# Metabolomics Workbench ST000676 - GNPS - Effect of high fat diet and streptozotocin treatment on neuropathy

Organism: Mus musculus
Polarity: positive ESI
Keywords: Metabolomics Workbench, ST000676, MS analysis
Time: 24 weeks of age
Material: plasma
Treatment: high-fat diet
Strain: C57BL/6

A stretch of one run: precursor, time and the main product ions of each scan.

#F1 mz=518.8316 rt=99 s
mass	abundance
459.2491	100.0
460.2533	40.0
104.1072	11.5
313.2751	8.7
146.9812	5.4
314.2779	2.7

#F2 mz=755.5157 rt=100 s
mass	abundance
518.3234	100.0
496.3412	73.9
519.3253	49.6
497.3438	36.8
459.2496	16.7
184.0729	6.4
460.2512	6.3
478.3303	4.7
104.1076	4.2
479.3362	2.1

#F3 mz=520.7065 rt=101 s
mass	abundance
184.0730	100.0
461.2534	90.2
518.3226	45.1
496.3393	34.5
502.3332	26.5
104.1073	22.1
460.2533	17.8
459.2523	14.6
485.2641	10.0
497.3467	8.9
315.2827	4.4
86.0979	4.0
486.2661	3.7
124.9988	3.5
146.9805	3.4
478.3327	3.1
337.2796	3.1
313.2740	2.9

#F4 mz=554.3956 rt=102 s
mass	abundance
496.3405	100.0
554.3950	13.8
184.0729	12.6
478.3295	8.5
104.1073	3.0

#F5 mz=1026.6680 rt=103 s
mass	abundance
1026.6606	100.0
1013.6493	73.1
518.3233	38.9
544.3383	12.6
1014.6555	8.6
459.2488	3.2
496.3412	2.6
522.3522	2.5
523.3530	2.0
519.3187	1.6

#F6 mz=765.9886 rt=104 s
mass	abundance
518.3242	100.0
765.9836	36.0
459.2485	20.1
544.3433	5.0
519.3274	3.9
104.1079	2.7

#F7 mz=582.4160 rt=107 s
mass	abundance
524.3636	100.0
582.4152	19.0
523.3591	16.4
184.0735	6.2
552.3238	6.2
506.3546	4.7
185.0758	2.9
104.1070	2.1

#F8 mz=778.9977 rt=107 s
mass	abundance
544.3423	100.0
518.3273	74.5
719.2868	50.2
779.0032	45.8
459.2523	40.7
485.2638	38.8
617.1656	38.3
616.1841	20.3
545.3455	16.1
617.2164	12.8
522.3390	12.8
104.1128	8.3
519.3392	7.8
501.1989	7.7
675.2615	6.7
614.2006	6.4
544.3154	6.0
518.3634	5.9

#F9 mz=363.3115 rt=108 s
mass	abundance
363.3064	100.0
195.1242	76.7
346.2715	42.5
281.1773	39.1
133.0887	31.8
310.2521	28.3
89.0588	24.3
322.2094	22.8
296.2285	8.7
346.0231	6.3
346.2523	6.3
345.2437	6.3
281.1622	5.7
177.1112	4.5
151.1011	4.2
107.0704	3.5
322.2246	3.0
302.0333	2.9

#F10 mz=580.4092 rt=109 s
mass	abundance
522.3577	100.0
580.4107	14.0
184.0733	11.1
504.3459	8.1
104.1075	2.3

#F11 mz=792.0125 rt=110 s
mass	abundance
544.3389	100.0
792.0110	45.9
518.3273	35.4
592.3654	23.0
485.2628	14.6
674.1887	14.0
591.3490	9.4
457.1671	8.8
133.0849	7.1
593.3567	7.0
353.2210	6.4
522.3734	5.4
774.5814	5.1
459.2509	5.0
545.3442	4.9
774.5580	3.6
104.1056	3.6
616.1863	3.3

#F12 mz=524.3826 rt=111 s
mass	abundance
184.0738	100.0
506.3540	80.4
185.0765	46.7
186.0782	33.2
104.1077	26.4
105.1105	10.4
522.7010	8.1
341.2972	5.4
125.0005	5.2
504.3474	3.7
86.0974	3.7
447.2784	3.5
